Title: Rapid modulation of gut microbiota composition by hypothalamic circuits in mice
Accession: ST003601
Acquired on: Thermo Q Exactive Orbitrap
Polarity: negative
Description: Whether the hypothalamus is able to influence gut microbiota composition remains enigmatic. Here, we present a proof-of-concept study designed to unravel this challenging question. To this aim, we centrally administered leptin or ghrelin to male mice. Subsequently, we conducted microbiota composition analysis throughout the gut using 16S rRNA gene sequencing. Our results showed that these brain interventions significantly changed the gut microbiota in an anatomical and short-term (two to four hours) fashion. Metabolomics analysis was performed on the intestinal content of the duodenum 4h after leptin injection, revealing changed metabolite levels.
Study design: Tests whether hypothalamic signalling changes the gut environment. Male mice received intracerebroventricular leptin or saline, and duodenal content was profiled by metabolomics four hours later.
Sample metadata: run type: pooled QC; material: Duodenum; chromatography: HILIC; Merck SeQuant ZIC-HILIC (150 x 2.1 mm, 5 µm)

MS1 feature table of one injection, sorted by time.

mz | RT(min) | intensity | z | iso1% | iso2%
90.9815 | 29.74 | 1.8e5 | - | - | -
137.0001 | 29.74 | 6.2e4 | - | - | -
92.0106 | 29.74 | 4.2e4 | - | - | -
200.0322 | 29.74 | 3.4e4 | - | - | -
336.8157 | 29.74 | 3.2e4 | - | - | -
82.0301 | 29.74 | 3.0e4 | - | - | -
208.8456 | 29.74 | 2.9e4 | - | - | -
172.9424 | 29.74 | 2.8e4 | - | - | -
219.0147 | 29.74 | 2.8e4 | - | - | -
179.0216 | 29.74 | 2.6e4 | - | - | -
112.0054 | 29.74 | 2.1e4 | - | - | -
84.0288 | 29.74 | 1.9e4 | - | - | -
91.0282 | 29.79 | 1.7e5 | - | - | -
138.0320 | 29.79 | 1.0e5 | - | - | -
132.9556 | 29.79 | 7.6e4 | - | - | -
146.9614 | 29.79 | 6.6e4 | - | - | -
183.0571 | 29.79 | 6.1e4 | - | - | -
154.8819 | 29.79 | 4.5e4 | - | - | -
213.9115 | 29.79 | 3.5e4 | - | - | -
332.9161 | 29.79 | 3.0e4 | - | - | -
201.9841 | 29.79 | 2.9e4 | - | - | -
191.0204 | 29.79 | 2.8e4 | - | - | -
338.8133 | 29.79 | 2.7e4 | - | - | -
62.0013 | 29.79 | 2.4e4 | - | - | -
126.9817 | 29.79 | 2.2e4 | - | - | -
90.9934 | 29.84 | 4.0e4 | - | - | -
167.0471 | 29.84 | 2.0e4 | - | - | -
140.0114 | 29.90 | 5.7e4 | - | - | -
320.8420 | 29.90 | 3.1e4 | - | - | -
156.0676 | 29.90 | 2.7e4 | - | - | -
124.0415 | 29.90 | 2.4e4 | - | - | -
182.9974 | 29.95 | 3.0e5 | - | - | -
146.9735 | 29.95 | 6.1e4 | - | - | -
298.1559 | 29.95 | 1.9e4 | - | - | -
161.9146 | 30.00 | 2.7e4 | - | - | -
84.0207 | 30.00 | 2.4e4 | - | - | -
164.0001 | 30.00 | 2.3e4 | - | - | -
67.0132 | 30.00 | 1.5e4 | - | - | -
90.9865 | 30.06 | 4.0e4 | - | - | -
289.0677 | 30.06 | 2.5e4 | - | - | -
